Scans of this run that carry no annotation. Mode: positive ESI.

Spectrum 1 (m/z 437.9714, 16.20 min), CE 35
{"data": [[394.0643, 100], [392.0117, 7], [419.2746, 4]]}

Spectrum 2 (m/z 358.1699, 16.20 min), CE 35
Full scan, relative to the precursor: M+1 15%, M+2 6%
{"data": [[294.9511, 100], [340.7284, 47], [258.7450, 35], [340.0934, 13], [208.8749, 8], [309.1568, 6], [335.6921, 5], [329.2805, 4], [302.2704, 3], [312.7467, 3]]}

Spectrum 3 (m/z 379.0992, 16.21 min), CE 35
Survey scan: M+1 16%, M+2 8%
{"data": [[361.1294, 100], [288.9239, 42], [335.0356, 18], [317.1025, 16], [291.1786, 12], [181.0643, 11], [326.8585, 9], [282.7433, 8], [299.0148, 6], [262.9625, 6]]}

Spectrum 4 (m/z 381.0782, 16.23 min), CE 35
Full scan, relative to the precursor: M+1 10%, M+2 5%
{"data": [[362.9284, 100], [337.0936, 22], [336.0984, 15], [219.0703, 13], [201.0752, 12], [345.0696, 11], [319.1034, 10], [274.9738, 10], [334.9980, 4], [247.0645, 3]]}

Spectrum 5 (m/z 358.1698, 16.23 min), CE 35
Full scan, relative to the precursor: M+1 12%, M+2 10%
{"data": [[294.9877, 100], [258.7917, 24], [342.1507, 7], [317.1489, 5], [209.1671, 5], [247.2117, 4], [312.2215, 3], [150.1650, 3]]}

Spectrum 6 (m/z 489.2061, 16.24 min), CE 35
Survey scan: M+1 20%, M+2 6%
{"data": [[359.1717, 100], [406.9819, 69], [355.1027, 56], [249.0304, 39], [398.2785, 39], [400.8342, 39]]}

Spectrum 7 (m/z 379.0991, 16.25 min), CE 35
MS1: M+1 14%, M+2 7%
{"data": [[361.0414, 100], [306.9229, 19], [288.9856, 15], [335.0571, 8], [181.0963, 6], [331.2957, 6], [333.0461, 5], [290.1310, 5], [205.0747, 4], [245.1276, 4]]}

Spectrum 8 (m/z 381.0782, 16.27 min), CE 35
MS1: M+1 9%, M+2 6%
{"data": [[363.0312, 100], [337.0163, 22], [335.9150, 16], [219.0319, 15], [200.9429, 12], [274.9722, 12], [318.9730, 10], [345.0193, 10], [290.9924, 3]]}

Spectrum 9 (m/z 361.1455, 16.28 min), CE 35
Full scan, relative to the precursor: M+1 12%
{"data": [[342.8113, 100], [324.7954, 83], [325.8317, 18], [181.1311, 8], [343.7525, 8], [280.0095, 6], [276.7853, 6], [306.8975, 5], [258.8912, 5], [315.0126, 4]]}

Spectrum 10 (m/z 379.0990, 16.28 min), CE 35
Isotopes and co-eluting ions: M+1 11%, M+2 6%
{"data": [[361.1078, 100], [335.1168, 31], [181.0222, 21], [288.9866, 21], [307.1254, 15], [273.1660, 14], [247.1305, 11], [333.0325, 6], [355.8405, 5], [282.7576, 4]]}

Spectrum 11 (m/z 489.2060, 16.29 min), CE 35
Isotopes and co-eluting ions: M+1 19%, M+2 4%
{"data": [[359.0410, 100], [295.0851, 36], [469.0959, 34], [301.0309, 32]]}

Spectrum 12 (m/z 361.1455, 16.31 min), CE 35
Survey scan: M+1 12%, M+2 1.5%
{"data": [[324.7764, 100], [342.7856, 98], [325.9258, 26], [343.9560, 14], [199.1439, 10], [289.0873, 8], [270.9014, 7], [306.3767, 6], [280.1551, 5], [317.0882, 5]]}

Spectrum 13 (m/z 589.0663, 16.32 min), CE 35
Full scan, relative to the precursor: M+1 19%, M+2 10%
{"data": [[427.1085, 100], [409.0790, 69], [367.0283, 24], [397.0990, 22], [307.0361, 18], [391.0739, 10], [277.0203, 9], [396.1591, 7], [571.1165, 7], [336.9578, 5]]}

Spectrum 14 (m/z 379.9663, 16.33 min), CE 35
{"data": [[335.9931, 100], [362.0020, 2]]}

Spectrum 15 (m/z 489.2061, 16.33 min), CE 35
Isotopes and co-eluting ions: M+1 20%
{"data": [[359.1517, 100], [407.2348, 61], [279.2562, 43], [423.7018, 39]]}

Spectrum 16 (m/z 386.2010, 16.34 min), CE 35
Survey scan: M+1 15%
{"data": [[345.2539, 100], [340.0334, 90], [344.0912, 67], [368.1508, 66], [282.1242, 64], [325.2873, 63], [297.8161, 53], [241.0829, 50], [328.0748, 40], [327.3514, 37]]}

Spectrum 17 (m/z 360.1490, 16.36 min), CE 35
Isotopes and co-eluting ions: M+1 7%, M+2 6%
{"data": [[342.8225, 100], [324.9673, 91], [341.7126, 14], [306.8174, 10], [289.0789, 9], [324.2731, 6], [276.7223, 6], [180.0233, 5], [256.0537, 3], [127.0301, 3]]}

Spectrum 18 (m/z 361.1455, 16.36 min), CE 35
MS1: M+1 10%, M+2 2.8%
{"data": [[342.7594, 100], [324.8043, 94], [288.8917, 21], [325.9871, 20], [343.8727, 18], [280.2853, 10], [306.7714, 10], [180.8807, 9], [317.1387, 5], [162.8651, 3]]}

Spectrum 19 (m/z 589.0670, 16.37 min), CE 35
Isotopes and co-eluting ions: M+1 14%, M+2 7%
{"data": [[427.0179, 100], [409.0286, 80], [367.0623, 37], [306.9804, 20], [397.0933, 17], [277.0609, 16], [390.9999, 16], [336.9539, 12], [396.2157, 6], [571.0845, 5]]}

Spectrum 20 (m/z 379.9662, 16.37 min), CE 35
{"data": [[335.9643, 100]]}

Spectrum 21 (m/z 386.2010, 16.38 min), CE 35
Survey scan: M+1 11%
{"data": [[344.9507, 100], [324.2643, 88], [305.1133, 50], [298.2072, 38], [364.8087, 37], [282.0761, 32], [340.6634, 28], [258.7429, 26], [280.2296, 24], [208.8947, 24]]}

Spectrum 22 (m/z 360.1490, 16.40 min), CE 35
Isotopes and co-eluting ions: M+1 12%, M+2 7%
{"data": [[324.8845, 100], [342.8054, 79], [289.0329, 25], [306.8003, 7], [295.1833, 6], [276.9740, 6], [180.0643, 6], [314.1749, 5], [144.9753, 4], [126.9690, 3]]}

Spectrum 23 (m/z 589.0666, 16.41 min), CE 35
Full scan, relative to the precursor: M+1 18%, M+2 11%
{"data": [[427.1337, 100], [409.0999, 59], [397.1361, 25], [306.9638, 24], [366.9764, 23], [390.9987, 14], [277.0097, 9], [571.0161, 8], [396.4316, 7], [336.8652, 7]]}

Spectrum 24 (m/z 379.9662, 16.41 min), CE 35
{"data": [[336.0303, 100], [362.0786, 3]]}

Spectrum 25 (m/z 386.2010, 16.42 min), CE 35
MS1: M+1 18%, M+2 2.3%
{"data": [[345.0535, 100], [340.8951, 39], [339.9662, 32], [297.9972, 21], [323.8609, 19], [368.7618, 18], [139.1728, 13], [365.7337, 9]]}

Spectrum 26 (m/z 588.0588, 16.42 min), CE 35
{"data": [[395.0934, 100], [544.1445, 61], [396.1282, 27], [425.1661, 25], [455.2506, 16], [382.0671, 13], [365.2036, 11], [425.9778, 9], [408.0924, 7], [365.9607, 6]]}

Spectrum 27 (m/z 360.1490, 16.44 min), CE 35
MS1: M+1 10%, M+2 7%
{"data": [[324.8167, 100], [342.9458, 99], [341.9328, 15], [306.9421, 10], [198.0525, 8], [314.0350, 8], [162.9851, 3], [258.8849, 3], [294.8789, 3]]}

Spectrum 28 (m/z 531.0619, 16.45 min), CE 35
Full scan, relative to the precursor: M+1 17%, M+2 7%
{"data": [[397.0978, 100], [306.9512, 27], [277.0871, 21], [369.0590, 19], [336.8818, 13], [351.1188, 11], [308.8166, 3], [288.9887, 3]]}

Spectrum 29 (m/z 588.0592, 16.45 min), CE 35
{"data": [[395.0609, 100], [544.0995, 41], [396.0926, 25], [455.1227, 15], [425.1293, 12], [382.0424, 11], [426.0494, 10], [365.1142, 8], [408.2063, 7], [456.1688, 5]]}

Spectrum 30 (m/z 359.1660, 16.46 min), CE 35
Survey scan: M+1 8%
{"data": [[295.1526, 100], [313.0338, 58], [258.8820, 45], [341.2068, 44], [296.1562, 34], [252.9655, 13], [114.9566, 12], [178.8983, 9], [260.1899, 8], [338.4041, 8]]}

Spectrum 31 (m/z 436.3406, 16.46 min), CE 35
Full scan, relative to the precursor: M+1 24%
{"data": [[390.9988, 100], [392.0115, 28], [340.0361, 7], [418.2985, 5], [149.0376, 4], [352.1516, 3], [308.0826, 2], [344.8388, 2]]}

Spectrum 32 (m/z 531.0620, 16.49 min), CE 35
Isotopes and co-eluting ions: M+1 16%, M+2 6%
{"data": [[396.9452, 100], [307.0045, 26], [277.0068, 22], [369.0330, 17], [336.9261, 12], [351.1440, 6], [309.0071, 5], [288.9175, 4]]}

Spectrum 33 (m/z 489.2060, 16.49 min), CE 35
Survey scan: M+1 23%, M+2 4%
{"data": [[148.9113, 100], [357.2514, 73], [472.9815, 52], [392.9648, 52], [378.9742, 48], [431.1937, 48], [472.3409, 40]]}

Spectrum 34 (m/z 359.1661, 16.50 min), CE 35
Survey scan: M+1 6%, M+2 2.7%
{"data": [[295.0884, 100], [313.0794, 71], [258.8914, 40], [296.0564, 23], [323.3376, 14], [270.9906, 11], [224.9534, 10], [208.9640, 10], [331.2173, 8], [281.0351, 8]]}

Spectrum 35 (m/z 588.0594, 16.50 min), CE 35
{"data": [[395.0840, 100], [544.0930, 36], [396.0910, 18], [455.0941, 15], [426.0398, 15], [425.1530, 10], [406.9492, 6], [365.1578, 6], [382.2205, 4], [408.0969, 4]]}

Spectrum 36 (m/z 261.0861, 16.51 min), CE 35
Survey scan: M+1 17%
{"data": [[130.8831, 100], [243.0496, 3], [170.9551, 2]]}

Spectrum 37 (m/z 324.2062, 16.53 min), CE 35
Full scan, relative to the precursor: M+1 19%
{"data": [[268.1274, 100], [212.1065, 3], [305.9175, 2]]}

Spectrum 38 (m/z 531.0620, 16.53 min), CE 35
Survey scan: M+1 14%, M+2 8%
{"data": [[397.0146, 100], [277.0246, 24], [306.9911, 22], [369.0976, 21], [336.7434, 15], [351.0573, 4], [289.0369, 3], [248.8499, 3]]}

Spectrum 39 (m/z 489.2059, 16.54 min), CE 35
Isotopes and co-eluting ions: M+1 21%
{"data": [[291.5519, 100]]}

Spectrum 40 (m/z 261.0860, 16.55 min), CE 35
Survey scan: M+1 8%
{"data": [[130.8849, 100], [243.1759, 4], [170.8876, 2]]}

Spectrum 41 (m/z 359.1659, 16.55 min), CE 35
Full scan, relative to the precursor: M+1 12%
{"data": [[294.9955, 100], [341.3245, 82], [313.0469, 70], [342.1880, 34], [258.8630, 31], [295.9005, 20], [296.7866, 16], [252.9999, 13], [229.1844, 9], [353.1836, 8]]}

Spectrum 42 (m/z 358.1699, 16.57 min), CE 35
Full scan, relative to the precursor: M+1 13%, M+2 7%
{"data": [[294.9182, 100], [340.9305, 35], [340.3024, 34], [258.7705, 19], [209.0775, 5], [179.0413, 4], [114.9667, 3], [312.0171, 2], [173.0019, 2]]}

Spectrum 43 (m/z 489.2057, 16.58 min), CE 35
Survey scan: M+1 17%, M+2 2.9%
{"data": [[283.1231, 100], [473.1742, 86], [454.4543, 40], [441.1751, 36], [393.4499, 30]]}

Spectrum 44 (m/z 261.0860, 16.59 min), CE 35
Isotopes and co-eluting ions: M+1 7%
{"data": [[130.9442, 100], [243.1553, 2]]}

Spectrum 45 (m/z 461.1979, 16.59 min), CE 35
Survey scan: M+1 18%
{"data": [[268.9880, 100], [363.1412, 92], [333.2620, 76], [399.4021, 52], [144.9303, 48], [355.1382, 48], [331.1571, 44], [327.2021, 44], [246.9584, 40], [206.7810, 39]]}

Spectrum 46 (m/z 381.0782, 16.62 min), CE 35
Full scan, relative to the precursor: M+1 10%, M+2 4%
{"data": [[363.0603, 100], [336.9497, 24], [201.0390, 14], [345.0574, 11], [319.0367, 10], [218.9798, 9], [275.0166, 8], [335.9311, 4], [247.0981, 3], [305.0666, 3]]}

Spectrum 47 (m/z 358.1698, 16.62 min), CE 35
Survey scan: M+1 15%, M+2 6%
{"data": [[295.0745, 100], [340.8606, 68], [340.0628, 37], [258.8102, 34], [209.0019, 8], [294.2802, 6], [225.9988, 5], [115.0229, 5], [290.9833, 3], [312.1058, 2]]}

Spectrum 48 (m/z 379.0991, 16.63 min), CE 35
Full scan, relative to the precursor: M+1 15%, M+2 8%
{"data": [[361.0993, 100], [289.0268, 48], [317.1241, 24], [306.9318, 17], [334.8858, 12], [248.9388, 9], [181.0316, 8], [314.2159, 7], [273.2263, 7], [265.0504, 7]]}

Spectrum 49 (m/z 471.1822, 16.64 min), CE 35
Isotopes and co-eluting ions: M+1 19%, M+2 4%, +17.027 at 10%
{"data": [[410.9236, 100], [454.4096, 97], [341.1901, 93], [279.1250, 63], [325.0403, 40], [408.6708, 28]]}

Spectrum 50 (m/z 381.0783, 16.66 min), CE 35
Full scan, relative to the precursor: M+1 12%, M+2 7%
{"data": [[362.9411, 100], [337.0002, 27], [345.0480, 13], [200.9312, 13], [274.9774, 11], [319.1031, 10], [218.9939, 10], [291.0806, 6], [336.0326, 5], [207.0706, 3]]}

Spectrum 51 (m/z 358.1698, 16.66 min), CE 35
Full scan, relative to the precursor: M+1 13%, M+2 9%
{"data": [[294.8980, 100], [341.0278, 58], [258.8245, 38], [340.3503, 16], [114.9443, 7], [294.1395, 5], [208.9266, 4], [149.8100, 4], [291.1630, 3], [132.9111, 2]]}

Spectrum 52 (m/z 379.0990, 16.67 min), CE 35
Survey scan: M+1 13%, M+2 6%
{"data": [[361.1551, 100], [289.0131, 59], [306.9505, 15], [349.1281, 12], [314.7423, 9], [343.2409, 8], [333.2227, 8], [334.9737, 7], [263.2147, 7], [273.0696, 6]]}

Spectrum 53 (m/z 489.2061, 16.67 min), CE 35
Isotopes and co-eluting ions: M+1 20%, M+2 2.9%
{"data": [[359.0884, 100], [355.1990, 70], [313.1514, 49], [469.1006, 42]]}

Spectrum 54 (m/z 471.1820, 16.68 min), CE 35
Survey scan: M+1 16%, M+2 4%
{"data": [[341.2405, 100], [339.1342, 71], [449.1805, 63], [337.3308, 55], [410.0426, 44], [340.2429, 34], [353.0688, 34]]}

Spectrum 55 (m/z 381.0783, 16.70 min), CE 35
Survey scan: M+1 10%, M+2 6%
{"data": [[363.0082, 100], [337.0271, 22], [200.9682, 14], [274.9822, 13], [219.0387, 11], [319.0109, 10], [344.9866, 6], [290.9764, 4], [246.9175, 3], [335.0290, 3]]}

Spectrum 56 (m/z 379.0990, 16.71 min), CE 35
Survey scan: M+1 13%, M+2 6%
{"data": [[361.0391, 100], [288.9514, 72], [246.9271, 12], [332.9019, 8], [157.0678, 6], [306.8119, 5], [129.0029, 5], [244.7202, 5], [222.9608, 5], [358.6784, 5]]}

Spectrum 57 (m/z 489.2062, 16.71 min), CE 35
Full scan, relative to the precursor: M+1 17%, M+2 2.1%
{"data": [[358.9917, 100], [286.8255, 96], [311.1373, 65], [149.1027, 61], [458.8088, 60], [429.0602, 52], [281.2611, 43]]}

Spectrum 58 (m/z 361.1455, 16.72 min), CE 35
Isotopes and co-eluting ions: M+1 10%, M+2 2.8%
{"data": [[324.9903, 100], [342.9035, 73], [325.9363, 16], [342.2105, 16], [306.8430, 13], [288.8737, 12], [343.8997, 11], [280.2639, 10], [314.9435, 10], [276.8074, 8]]}

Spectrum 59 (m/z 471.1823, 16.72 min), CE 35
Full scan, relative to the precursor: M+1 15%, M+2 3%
{"data": [[453.3608, 100], [341.1800, 70], [337.2791, 45], [367.3663, 26], [336.2932, 22], [373.2780, 19]]}

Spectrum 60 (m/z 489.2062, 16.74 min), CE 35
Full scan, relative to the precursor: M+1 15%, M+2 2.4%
{"data": [[359.0838, 100], [445.1893, 17], [149.0600, 13], [442.1997, 9], [314.8804, 9], [466.3421, 8]]}

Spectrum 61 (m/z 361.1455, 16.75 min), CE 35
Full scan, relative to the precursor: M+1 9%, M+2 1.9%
{"data": [[324.9169, 100], [342.9824, 89], [280.1640, 31], [288.9371, 24], [342.3088, 20], [326.0878, 16], [315.1716, 15], [344.0215, 10], [270.8925, 7], [306.8289, 7]]}

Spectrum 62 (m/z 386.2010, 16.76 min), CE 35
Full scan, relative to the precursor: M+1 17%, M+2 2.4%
{"data": [[368.0414, 100], [345.0465, 42], [339.8606, 37], [276.9772, 28], [297.9550, 26], [254.0048, 16], [288.8051, 14]]}

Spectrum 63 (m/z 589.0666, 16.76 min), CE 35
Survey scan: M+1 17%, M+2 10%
{"data": [[427.0131, 100], [409.1313, 46], [397.0363, 28], [367.0363, 21], [307.0046, 15], [396.0667, 10], [277.0640, 10], [391.1192, 9], [457.0237, 7], [395.0588, 6]]}

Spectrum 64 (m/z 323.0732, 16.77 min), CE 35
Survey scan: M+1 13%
{"data": [[130.9929, 100], [305.0641, 54], [260.9670, 50], [277.0117, 24], [232.9728, 19], [287.0390, 17], [279.1034, 12], [188.9090, 2]]}

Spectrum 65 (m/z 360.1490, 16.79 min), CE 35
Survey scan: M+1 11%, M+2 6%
{"data": [[342.7784, 100], [324.9928, 87], [324.3665, 17], [313.8393, 13], [288.8000, 13], [341.8082, 9], [295.0424, 8], [306.8964, 6], [162.8279, 6], [197.9516, 3]]}

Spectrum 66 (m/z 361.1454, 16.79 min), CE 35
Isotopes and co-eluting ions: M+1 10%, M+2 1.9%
{"data": [[342.8112, 100], [324.8665, 86], [343.8095, 23], [280.1341, 23], [325.9184, 19], [288.8701, 11], [315.0314, 8], [199.1195, 7], [127.0350, 6], [163.0302, 4]]}

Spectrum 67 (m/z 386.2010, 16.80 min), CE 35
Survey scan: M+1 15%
{"data": [[294.8809, 100], [300.2759, 58], [368.0411, 52], [280.1927, 52], [374.4534, 40], [278.1420, 27], [342.2248, 21]]}

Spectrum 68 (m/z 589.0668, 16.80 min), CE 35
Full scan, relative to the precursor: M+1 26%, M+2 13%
{"data": [[427.0431, 100], [409.1163, 72], [397.0815, 42], [306.9528, 29], [367.1005, 26], [396.0905, 16], [391.0312, 13], [277.0529, 11], [571.1789, 10], [395.0875, 8]]}

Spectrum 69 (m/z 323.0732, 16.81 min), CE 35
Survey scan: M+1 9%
{"data": [[130.9102, 100], [304.9243, 46], [260.9573, 31], [276.9507, 14], [287.0417, 14], [278.8283, 12], [232.9883, 11]]}

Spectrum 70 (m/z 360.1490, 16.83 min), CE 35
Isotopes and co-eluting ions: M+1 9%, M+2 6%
{"data": [[325.0322, 100], [343.1734, 29], [288.7874, 19], [324.4017, 12], [295.8935, 9], [306.9191, 8], [295.0159, 7], [341.0549, 4], [296.8738, 3], [277.0131, 3]]}

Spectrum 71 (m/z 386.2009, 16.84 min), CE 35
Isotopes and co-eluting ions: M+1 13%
{"data": [[368.0866, 100], [261.0341, 79], [339.9933, 68], [345.1411, 65], [325.2740, 61], [324.0249, 50], [294.6855, 40], [208.7621, 36]]}

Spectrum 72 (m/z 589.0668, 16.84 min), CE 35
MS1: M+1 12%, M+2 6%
{"data": [[427.1255, 100], [409.0930, 62], [397.0529, 27], [367.0275, 24], [306.9188, 16], [391.1208, 15], [396.1454, 13], [571.0460, 9], [277.0484, 9], [426.4818, 7]]}

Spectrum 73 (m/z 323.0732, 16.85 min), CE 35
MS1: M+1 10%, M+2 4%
{"data": [[130.9004, 100], [304.9560, 36], [260.9911, 33], [276.9854, 12], [286.9709, 12], [232.9131, 11], [278.9546, 6]]}

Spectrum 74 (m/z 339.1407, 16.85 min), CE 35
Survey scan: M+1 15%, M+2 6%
{"data": [[131.0266, 100], [293.0121, 54], [321.1303, 32], [277.0528, 11], [209.0125, 7], [303.2760, 6], [273.3244, 3], [295.2098, 3], [149.0719, 2], [169.9256, 2]]}

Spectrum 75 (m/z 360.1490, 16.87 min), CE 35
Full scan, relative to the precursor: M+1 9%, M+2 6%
{"data": [[324.7967, 100], [343.0095, 69], [342.3094, 21], [288.8780, 11], [313.9505, 9], [341.3843, 7], [306.7910, 7], [197.9726, 5], [295.8564, 4], [276.3100, 3]]}

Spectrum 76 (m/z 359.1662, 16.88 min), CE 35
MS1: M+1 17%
{"data": [[294.8263, 100], [340.7575, 81], [258.8947, 23], [296.0119, 22], [313.1724, 13], [330.8990, 5], [208.9557, 5], [338.7260, 4], [314.9488, 3], [287.0732, 3]]}

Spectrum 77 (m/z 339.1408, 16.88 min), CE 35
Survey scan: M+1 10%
{"data": [[130.8778, 100], [292.9764, 59], [321.1396, 24], [277.1916, 15], [208.9135, 9], [279.0281, 6], [163.0551, 4], [236.2469, 3]]}

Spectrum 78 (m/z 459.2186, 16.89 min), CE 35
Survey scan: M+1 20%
{"data": [[329.1244, 100], [250.7239, 88], [259.0451, 69], [268.1366, 39], [383.3601, 35], [418.0126, 28], [240.9826, 28], [295.0456, 26], [343.0670, 24], [311.3806, 21]]}

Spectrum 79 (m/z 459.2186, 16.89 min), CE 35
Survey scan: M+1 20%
{"data": [[299.2267, 100], [281.1129, 48], [385.2863, 39], [289.7414, 37], [193.1137, 28], [223.2651, 26], [330.0200, 26], [310.2767, 24]]}

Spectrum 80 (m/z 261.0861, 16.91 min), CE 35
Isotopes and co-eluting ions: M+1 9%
{"data": [[130.8820, 100]]}

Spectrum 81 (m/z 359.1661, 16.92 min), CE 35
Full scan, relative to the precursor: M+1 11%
{"data": [[340.7592, 100], [295.0552, 82], [258.7570, 32], [296.0716, 25], [313.1866, 21], [341.8128, 13], [170.8525, 8], [208.9250, 7], [210.0158, 4], [286.9434, 3]]}

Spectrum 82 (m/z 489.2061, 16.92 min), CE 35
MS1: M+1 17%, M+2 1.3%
{"data": [[361.1003, 100], [315.2005, 8], [473.0999, 5], [379.3073, 4], [374.2825, 4], [271.1823, 4]]}

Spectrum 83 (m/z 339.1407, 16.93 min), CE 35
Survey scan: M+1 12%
{"data": [[130.9172, 100], [292.9815, 55], [321.1119, 20], [277.1905, 16], [303.2540, 11], [208.7657, 5], [249.0667, 4], [297.8633, 3], [279.0606, 2]]}

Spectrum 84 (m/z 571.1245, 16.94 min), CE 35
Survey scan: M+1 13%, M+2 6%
{"data": [[553.1011, 100], [441.1862, 52], [379.0330, 28], [395.2988, 25], [361.1509, 12], [509.3680, 10], [535.5878, 7], [421.0652, 5]]}

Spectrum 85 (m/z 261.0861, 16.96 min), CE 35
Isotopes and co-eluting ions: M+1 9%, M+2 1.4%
{"data": [[130.8853, 100]]}

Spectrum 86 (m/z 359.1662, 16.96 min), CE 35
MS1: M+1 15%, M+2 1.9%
{"data": [[340.7297, 100], [294.9647, 95], [294.3285, 43], [313.1330, 22], [295.8022, 15], [341.8034, 15], [314.9940, 14], [208.9477, 8], [286.9602, 6], [210.0626, 3]]}

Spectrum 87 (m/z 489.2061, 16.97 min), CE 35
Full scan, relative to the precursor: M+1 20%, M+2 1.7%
{"data": [[361.0975, 100], [150.9919, 11], [473.1937, 5], [148.9895, 4], [312.9457, 3], [316.9635, 3], [362.1056, 3], [356.9460, 3], [401.2079, 3], [393.0446, 3]]}

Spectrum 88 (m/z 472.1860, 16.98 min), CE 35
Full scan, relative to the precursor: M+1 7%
{"data": [[375.0730, 100], [342.2345, 70], [426.2445, 41], [391.1727, 33]]}

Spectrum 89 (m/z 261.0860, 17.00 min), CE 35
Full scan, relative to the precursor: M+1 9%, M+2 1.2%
{"data": [[130.8807, 100]]}

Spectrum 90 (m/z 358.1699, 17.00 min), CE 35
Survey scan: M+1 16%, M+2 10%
{"data": [[294.9545, 100], [258.9046, 26], [294.2363, 13], [276.9660, 7], [341.4034, 4], [179.0292, 3], [337.8567, 3], [314.0731, 2], [114.9471, 2], [209.1319, 2]]}

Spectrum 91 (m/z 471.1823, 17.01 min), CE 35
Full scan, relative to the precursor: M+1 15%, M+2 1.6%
{"data": [[339.8033, 100], [409.7372, 73], [341.0234, 62], [365.9084, 57], [426.8599, 47]]}

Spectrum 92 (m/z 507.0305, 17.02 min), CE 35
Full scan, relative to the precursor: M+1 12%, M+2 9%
{"data": [[377.0882, 100], [403.1220, 2]]}

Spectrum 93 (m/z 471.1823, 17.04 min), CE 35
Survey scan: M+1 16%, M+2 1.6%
{"data": [[341.1959, 100], [381.1690, 44], [146.9873, 32], [383.2119, 26]]}

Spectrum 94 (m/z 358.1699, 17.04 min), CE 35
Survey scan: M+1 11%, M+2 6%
{"data": [[294.9521, 100], [258.9076, 32], [294.3006, 8]]}

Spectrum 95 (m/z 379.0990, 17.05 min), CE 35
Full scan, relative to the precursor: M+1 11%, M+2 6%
{"data": [[360.9933, 100], [289.0471, 37], [317.1364, 37], [307.0833, 23], [273.0749, 17], [181.1185, 12], [359.4180, 10], [247.1378, 10], [333.0819, 9], [216.9568, 7]]}

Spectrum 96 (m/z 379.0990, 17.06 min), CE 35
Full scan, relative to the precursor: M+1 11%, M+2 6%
{"data": [[363.0359, 100], [201.0365, 35], [337.0422, 26], [219.0245, 22], [319.0793, 15], [344.8395, 10], [291.0428, 8], [335.0866, 7], [336.1481, 6], [287.0213, 3]]}

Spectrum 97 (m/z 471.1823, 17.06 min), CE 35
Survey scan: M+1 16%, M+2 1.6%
{"data": [[220.5800, 100]]}

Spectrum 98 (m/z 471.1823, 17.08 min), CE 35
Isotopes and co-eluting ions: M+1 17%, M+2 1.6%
{"data": [[453.2798, 100], [425.1019, 76], [341.1031, 35], [262.7803, 35], [176.0404, 26]]}

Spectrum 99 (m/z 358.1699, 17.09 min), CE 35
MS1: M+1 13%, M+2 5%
{"data": [[295.0386, 100], [340.8162, 78], [258.8191, 22], [294.3408, 12], [208.8858, 11], [314.1337, 4], [339.1525, 3], [149.9666, 2]]}

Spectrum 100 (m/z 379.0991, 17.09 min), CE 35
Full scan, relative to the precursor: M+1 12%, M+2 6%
{"data": [[361.1180, 100], [288.8456, 37], [317.0247, 33], [307.0529, 24], [247.0428, 18], [273.1838, 15], [332.9827, 11], [263.1777, 8], [181.1342, 7], [319.0401, 5]]}

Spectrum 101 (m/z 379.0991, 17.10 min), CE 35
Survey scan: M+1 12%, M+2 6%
{"data": [[362.9392, 100], [201.0048, 34], [337.0560, 20], [219.0150, 19], [319.1669, 14], [345.0100, 9], [274.9778, 7], [248.9701, 3], [207.1371, 3], [185.1525, 3]]}

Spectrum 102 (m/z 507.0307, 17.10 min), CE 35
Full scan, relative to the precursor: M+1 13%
{"data": [[377.1020, 100]]}

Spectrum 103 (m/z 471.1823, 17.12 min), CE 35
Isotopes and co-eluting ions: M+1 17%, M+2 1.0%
{"data": [[453.3773, 100], [262.9314, 83], [350.9022, 78], [306.8450, 59], [341.2515, 59]]}

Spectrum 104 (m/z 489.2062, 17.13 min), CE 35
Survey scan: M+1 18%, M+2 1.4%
{"data": [[359.1735, 100], [148.8962, 39], [424.3633, 26], [315.1763, 24], [471.3989, 23], [398.9269, 18]]}

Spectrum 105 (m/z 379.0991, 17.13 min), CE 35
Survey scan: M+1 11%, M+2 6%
{"data": [[361.0121, 100], [317.0229, 37], [247.0414, 23], [306.9720, 21], [289.0728, 14], [180.9991, 11], [249.0732, 7], [263.0135, 5], [187.1316, 5], [163.0157, 4]]}

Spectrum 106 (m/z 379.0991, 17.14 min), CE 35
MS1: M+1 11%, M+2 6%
{"data": [[363.0946, 100], [219.0103, 44], [200.9373, 42], [337.0543, 25], [207.1631, 22], [275.1308, 12], [345.1911, 10], [335.3034, 8], [372.1382, 5], [308.9885, 5]]}

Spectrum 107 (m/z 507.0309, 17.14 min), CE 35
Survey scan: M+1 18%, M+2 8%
{"data": [[377.1010, 100]]}

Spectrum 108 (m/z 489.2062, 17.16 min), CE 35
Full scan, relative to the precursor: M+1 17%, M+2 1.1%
{"data": [[359.0248, 100], [471.1816, 53], [340.9348, 22], [422.3343, 20], [314.7077, 15], [249.3130, 14], [373.4191, 11], [427.1937, 11]]}

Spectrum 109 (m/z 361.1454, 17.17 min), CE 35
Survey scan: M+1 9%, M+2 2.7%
{"data": [[342.8808, 100], [315.1017, 98], [324.8824, 68], [280.0556, 22], [343.8995, 18], [289.0187, 12], [306.9731, 12], [186.9376, 11], [324.1936, 11], [325.8475, 9]]}

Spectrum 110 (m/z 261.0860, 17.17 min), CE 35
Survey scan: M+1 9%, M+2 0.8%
{"data": [[130.9336, 100], [131.9596, 91], [244.1636, 3], [247.2983, 3]]}

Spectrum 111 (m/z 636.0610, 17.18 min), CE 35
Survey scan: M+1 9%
{"data": [[505.7231, 100], [331.9544, 98], [461.5344, 49]]}

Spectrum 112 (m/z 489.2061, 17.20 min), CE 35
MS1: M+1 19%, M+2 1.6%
{"data": [[359.0563, 100], [471.2729, 33], [424.9938, 27], [149.1335, 25], [429.3950, 21]]}

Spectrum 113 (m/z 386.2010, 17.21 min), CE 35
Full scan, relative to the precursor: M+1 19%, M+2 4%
{"data": [[294.9116, 100], [345.2099, 85], [258.9731, 48], [377.2280, 47], [342.1457, 38], [178.0014, 29], [357.2474, 27], [299.8875, 22], [308.0532, 17], [368.2055, 17]]}

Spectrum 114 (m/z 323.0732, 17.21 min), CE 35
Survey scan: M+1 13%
{"data": [[130.8766, 100], [305.0256, 38], [287.0603, 3], [261.0641, 2], [193.0416, 2]]}

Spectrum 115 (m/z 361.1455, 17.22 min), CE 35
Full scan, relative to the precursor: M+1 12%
{"data": [[315.0170, 100], [342.8728, 93], [325.0334, 58], [324.2629, 12], [301.1292, 11], [326.0438, 8], [280.2957, 6], [271.1484, 6], [343.9644, 5], [273.0776, 5]]}

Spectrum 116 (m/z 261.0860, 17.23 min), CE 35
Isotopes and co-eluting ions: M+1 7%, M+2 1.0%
{"data": [[131.9735, 100], [130.9286, 94]]}

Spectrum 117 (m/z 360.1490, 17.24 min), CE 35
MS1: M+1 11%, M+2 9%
{"data": [[325.0212, 100], [343.1039, 98], [342.4167, 60], [315.9944, 34], [295.2656, 27], [324.2565, 24], [341.3505, 24], [314.0376, 22], [294.1157, 19], [288.9276, 10]]}

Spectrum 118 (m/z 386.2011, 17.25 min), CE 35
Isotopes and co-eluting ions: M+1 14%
{"data": [[295.0399, 100], [368.0043, 93], [126.8415, 68], [357.8536, 53], [325.3967, 50], [343.0956, 41], [277.3373, 35], [369.2826, 35], [323.7218, 32], [310.3764, 32]]}

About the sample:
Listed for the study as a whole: Petroselinum crispum, blank sample
Acquired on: LTQ-FT (Thermo Fisher Scientific)
This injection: treatment: cultivation shelf grown, 15N labeled; organism: Petroselinum crispum; cultivar: Paramount; tissue: root
Dataset: LC-MS analysis of parsley
Accession: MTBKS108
